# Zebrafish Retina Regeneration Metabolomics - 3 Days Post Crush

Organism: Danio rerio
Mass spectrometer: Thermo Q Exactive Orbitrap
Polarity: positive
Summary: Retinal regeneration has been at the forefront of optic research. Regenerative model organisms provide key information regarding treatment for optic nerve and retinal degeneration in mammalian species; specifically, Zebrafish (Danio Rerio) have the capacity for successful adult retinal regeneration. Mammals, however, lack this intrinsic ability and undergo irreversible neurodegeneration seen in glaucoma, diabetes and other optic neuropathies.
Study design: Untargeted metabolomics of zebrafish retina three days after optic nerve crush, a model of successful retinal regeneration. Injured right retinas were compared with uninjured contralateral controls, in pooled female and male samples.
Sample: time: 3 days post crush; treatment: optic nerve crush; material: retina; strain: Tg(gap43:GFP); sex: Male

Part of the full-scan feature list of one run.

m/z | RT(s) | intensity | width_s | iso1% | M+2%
213.098 | 495 | 2.1e5 | 10 | - | -
398.143 | 495 | 1.8e5 | 14 | - | -
276.192 | 496 | 1.2e6 | 8 | 16 | -
405.009 | 496 | 5.4e5 | 7 | 15 | -
346.041 | 496 | 3.6e5 | 6 | - | -
188.115 | 496 | 3.2e5 | 6 | - | -
162.968 | 496 | 2.5e5 | 15 | - | -
774.412 | 496 | 1.5e5 | 6 | 71 | -
139.050 | 496 | 1.2e5 | 23 | - | -
263.111 | 497 | 2.7e5 | 5 | - | -
212.103 | 497 | 2.5e5 | 16 | - | -
171.089 | 497 | 2.2e5 | 13 | - | -
259.000 | 497 | 2.2e5 | 12 | - | -
317.218 | 497 | 2.0e5 | 15 | - | -
121.069 | 497 | 1.4e5 | 5 | - | -
126.103 | 497 | 1.4e5 | 6 | - | -
242.126 | 497 | 1.3e5 | 7 | - | -
114.066 | 498 | 1.1e6 | 8 | - | -
232.140 | 498 | 7.6e5 | 6 | 9 | -
191.147 | 498 | 6.4e5 | 274 | - | -
304.161 | 498 | 4.6e5 | 9 | - | -
156.024 | 498 | 3.7e5 | 15 | - | -
93.045 | 498 | 3.0e5 | 8 | - | -
243.109 | 498 | 2.5e5 | 8 | - | -
156.128 | 498 | 2.0e5 | 12 | - | -
276.155 | 498 | 1.9e5 | 10 | - | -
108.056 | 498 | 1.3e5 | 50 | - | -
262.151 | 499 | 9.5e5 | 8 | 15 | -
144.957 | 499 | 7.0e5 | 23 | - | -
277.139 | 499 | 6.4e5 | 6 | 12 | -
134.027 | 499 | 1.6e5 | 9 | - | -
310.971 | 499 | 1.3e5 | 10 | - | -
223.075 | 500 | 2.7e6 | 7 | 8 | 5
156.097 | 500 | 3.0e5 | 10 | - | -
156.057 | 500 | 2.8e5 | 8 | - | -
263.124 | 500 | 1.9e5 | 6 | - | -
299.121 | 500 | 1.5e5 | 7 | - | -
355.154 | 501 | 1.1e6 | 14 | 15 | -
81.045 | 501 | 3.7e5 | 9 | - | -
368.063 | 501 | 2.2e5 | 13 | - | -
